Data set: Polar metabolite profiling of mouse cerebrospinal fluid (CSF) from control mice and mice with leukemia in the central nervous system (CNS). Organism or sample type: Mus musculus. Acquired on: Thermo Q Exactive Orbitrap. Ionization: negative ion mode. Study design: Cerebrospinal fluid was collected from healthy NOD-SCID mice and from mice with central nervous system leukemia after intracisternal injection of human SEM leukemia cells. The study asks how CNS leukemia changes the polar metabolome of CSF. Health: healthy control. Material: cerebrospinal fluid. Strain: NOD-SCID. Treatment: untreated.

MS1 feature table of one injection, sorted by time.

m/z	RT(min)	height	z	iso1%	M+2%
213.041	10.02	4.7e5	-	-	-
132.030	10.02	4.6e5	-	-	-
398.054	10.04	1.1e6	-	-	-
232.046	10.04	9.6e5	-	-	-
503.055	10.05	2.9e6	1	16	8
126.020	10.05	2.6e6	-	-	-
137.041	10.05	2.0e6	-	-	-
212.020	10.05	1.6e6	-	-	-
321.083	10.05	1.3e6	-	-	-
72.993	10.05	1.2e6	-	-	-
374.054	10.05	1.0e6	-	-	-
465.089	10.05	9.0e5	-	-	-
75.011	10.05	8.3e5	-	-	-
174.077	10.05	7.8e5	-	-	-
225.041	10.05	5.9e5	-	-	-
405.017	10.05	4.2e5	-	-	-
261.062	10.07	4.3e6	1	15	-
439.110	10.07	2.3e6	1	19	-
307.067	10.07	1.9e6	-	-	-
364.070	10.07	1.8e6	-	-	-
221.030	10.07	1.8e6	-	-	-
198.041	10.07	1.4e6	-	-	-
181.014	10.07	1.3e6	-	-	-
307.031	10.07	1.1e6	-	-	-
163.061	10.07	1.1e6	-	-	-
453.089	10.07	9.2e5	1	8	-
135.025	10.07	8.5e5	-	-	-
367.089	10.07	7.9e5	1	9	-
198.986	10.07	7.2e5	-	-	-
346.079	10.07	7.2e5	-	-	-
415.053	10.07	7.1e5	-	-	-
246.062	10.07	6.1e5	-	-	-
469.084	10.07	6.1e5	-	-	-
304.061	10.07	5.0e5	-	-	-
326.110	10.07	4.3e5	-	-	-
297.026	10.09	2.7e6	-	-	-
171.007	10.10	5.1e6	-	-	-
251.052	10.10	2.2e6	-	-	-
403.052	10.10	1.2e6	-	-	-
201.004	10.10	8.0e5	-	-	-
137.025	10.10	7.4e5	-	-	-
277.045	10.10	6.1e5	-	-	-
319.079	10.10	4.5e5	-	-	-
256.046	10.10	4.2e5	-	-	-
361.042	10.13	1.2e6	-	-	-
458.041	10.13	6.4e5	1	32	-
115.040	10.13	5.9e5	-	-	-
259.057	10.13	5.6e5	-	-	-
156.030	10.13	5.4e5	-	-	-
243.015	10.13	5.2e5	-	-	-
268.030	10.13	4.5e5	-	-	-
110.991	10.13	4.4e5	-	-	-
298.029	10.13	4.3e5	-	-	-
276.044	10.15	4.1e6	-	-	-
291.083	10.15	1.6e6	1	12	-
197.978	10.15	8.2e5	-	-	-
197.979	10.15	6.8e5	-	-	-
176.057	10.15	5.6e5	-	-	-
205.035	10.15	4.9e5	-	-	-
125.036	10.15	4.6e5	-	-	-
320.063	10.18	2.4e6	1	18	-
359.063	10.18	1.0e6	-	-	-
95.980	10.18	6.4e5	-	-	-
317.015	10.18	5.7e5	-	-	-
227.020	10.18	5.1e5	-	-	-
151.994	10.18	4.8e5	-	-	-
226.036	10.18	4.7e5	-	-	-
219.176	10.18	4.4e5	-	-	-
234.026	10.18	4.3e5	-	-	-
223.046	10.21	2.4e6	-	-	-
337.041	10.21	2.0e6	-	-	-
289.057	10.21	1.8e6	-	-	-
262.057	10.21	1.2e6	-	-	-
387.058	10.21	1.1e6	-	-	-
276.073	10.21	8.5e5	-	-	-
90.028	10.21	6.7e5	-	-	-
76.970	10.21	6.6e5	-	-	-
228.052	10.21	6.6e5	-	-	-
357.047	10.23	1.1e6	-	-	-
419.083	10.23	8.2e5	-	-	-
228.015	10.23	5.3e5	-	-	-
185.046	10.23	4.8e5	-	-	-
382.080	10.26	1.4e6	1	23	-
191.011	10.26	1.0e6	-	-	-
290.052	10.26	6.7e5	-	-	-
129.014	10.26	6.6e5	-	-	-
291.053	10.26	6.2e5	-	-	-
458.903	10.26	6.1e5	-	-	-
353.073	10.26	4.9e5	-	-	-
381.084	10.26	4.4e5	-	-	-
274.105	10.29	3.3e6	1	12	-
210.029	10.29	2.9e6	-	-	-
100.988	10.29	9.3e5	-	-	-
177.004	10.29	8.8e5	-	-	-
439.054	10.29	6.0e5	-	-	-
214.036	10.29	5.5e5	-	-	-
511.075	10.29	5.4e5	-	-	-
219.051	10.29	4.8e5	-	-	-
183.030	10.29	4.6e5	-	-	-
383.063	10.29	4.6e5	-	-	-
264.073	10.29	4.5e5	-	-	-
381.049	10.31	4.3e6	-	-	-
127.999	10.31	3.3e6	-	-	-
353.054	10.31	1.3e6	1	5	103
231.015	10.31	1.3e6	-	-	-
189.052	10.31	1.0e6	-	-	-
380.053	10.31	9.3e5	-	-	-
147.035	10.31	8.6e5	-	-	-
222.062	10.31	7.3e5	-	-	-
177.041	10.31	7.2e5	-	-	-
289.020	10.31	5.1e5	-	-	-
237.062	10.31	4.9e5	-	-	-
156.996	10.31	4.5e5	-	-	-
383.067	10.31	4.5e5	-	-	-
170.046	10.31	4.4e5	-	-	-
423.040	10.34	1.2e6	-	-	-
520.991	10.34	1.2e6	-	-	-
191.027	10.34	9.8e5	-	-	-
84.045	10.34	5.4e5	-	-	-
444.017	10.34	5.2e5	-	-	-
307.011	10.34	4.4e5	-	-	-
129.014	10.37	2.1e6	-	-	-
191.029	10.37	1.6e6	-	-	-
129.015	10.37	1.6e6	-	-	-
441.051	10.37	1.3e6	-	-	-
382.053	10.37	6.2e5	-	-	-
601.071	10.37	4.7e5	-	-	-
231.051	10.39	3.2e6	-	-	-
130.999	10.39	2.6e6	-	-	-
443.014	10.39	2.4e6	-	-	-
361.018	10.39	1.9e6	-	-	-
102.028	10.39	1.7e6	-	-	-
397.044	10.39	1.2e6	-	-	-
502.981	10.39	1.1e6	1	23	-
617.034	10.39	1.1e6	1	32	22
217.016	10.39	1.1e6	-	-	-
599.021	10.39	9.2e5	1	41	-
635.043	10.39	9.2e5	1	37	-
148.062	10.39	6.8e5	-	-	-
347.043	10.39	6.6e5	-	-	-
461.024	10.39	6.3e5	-	-	-
299.041	10.39	5.0e5	-	-	-
166.044	10.42	1.3e6	-	-	-
436.054	10.42	6.2e5	-	-	-
99.056	10.42	5.5e5	-	-	-
426.006	10.42	5.4e5	1	40	-
174.013	10.42	5.4e5	-	-	-
343.029	10.42	5.2e5	-	-	-
189.041	10.42	4.7e5	-	-	-
512.090	10.42	4.4e5	-	-	-
633.028	10.45	1.0e6	-	-	-
152.981	10.45	9.0e5	-	-	-
128.980	10.45	8.5e5	-	-	-
336.066	10.45	6.4e5	-	-	-
137.035	10.45	5.8e5	-	-	-
213.041	10.45	5.6e5	-	-	-
94.030	10.45	5.5e5	-	-	-
146.982	10.45	5.3e5	-	-	-
530.100	10.45	5.0e5	-	-	-
190.949	10.45	4.7e5	-	-	-
248.049	10.45	4.6e5	-	-	-
230.067	10.45	4.4e5	-	-	-
316.068	10.47	2.2e6	1	12	-
422.989	10.47	1.8e6	1	19	4
615.017	10.47	1.6e6	1	27	-
184.062	10.47	1.2e6	-	-	-
208.046	10.47	1.0e6	-	-	-
281.052	10.47	1.0e6	-	-	-
147.078	10.47	6.5e5	-	-	-
125.036	10.47	5.5e5	-	-	-
417.067	10.47	5.3e5	-	-	-
440.999	10.49	4.4e6	1	15	-
518.975	10.49	1.1e6	1	29	-
73.030	10.50	5.2e6	-	-	-
189.021	10.50	1.8e6	-	-	-
631.012	10.50	1.6e6	1	29	-
128.007	10.50	1.0e6	-	-	-
421.024	10.50	8.5e5	-	-	-
193.062	10.50	7.4e5	-	-	-
459.009	10.50	7.2e5	-	-	-
84.045	10.50	5.4e5	-	-	-
179.046	10.50	5.2e5	-	-	-
437.006	10.50	4.5e5	-	-	-
651.038	10.50	4.4e5	1	24	-
243.062	10.50	4.4e5	-	-	-
333.019	10.50	4.2e5	-	-	-
146.046	10.53	3.1e6	-	-	-
438.983	10.53	2.9e6	1	16	-
118.999	10.53	2.9e6	-	-	-
129.024	10.53	2.1e6	-	-	-
88.012	10.53	1.9e6	-	-	-
98.025	10.53	1.7e6	-	-	-
172.025	10.53	1.5e6	-	-	-
233.011	10.53	1.3e6	-	-	-
164.996	10.53	1.0e6	-	-	-
166.051	10.53	1.0e6	-	-	-
154.051	10.53	9.7e5	-	-	-
129.058	10.53	8.0e5	-	-	-
315.036	10.53	7.8e5	-	-	-
536.986	10.53	7.5e5	-	-	-
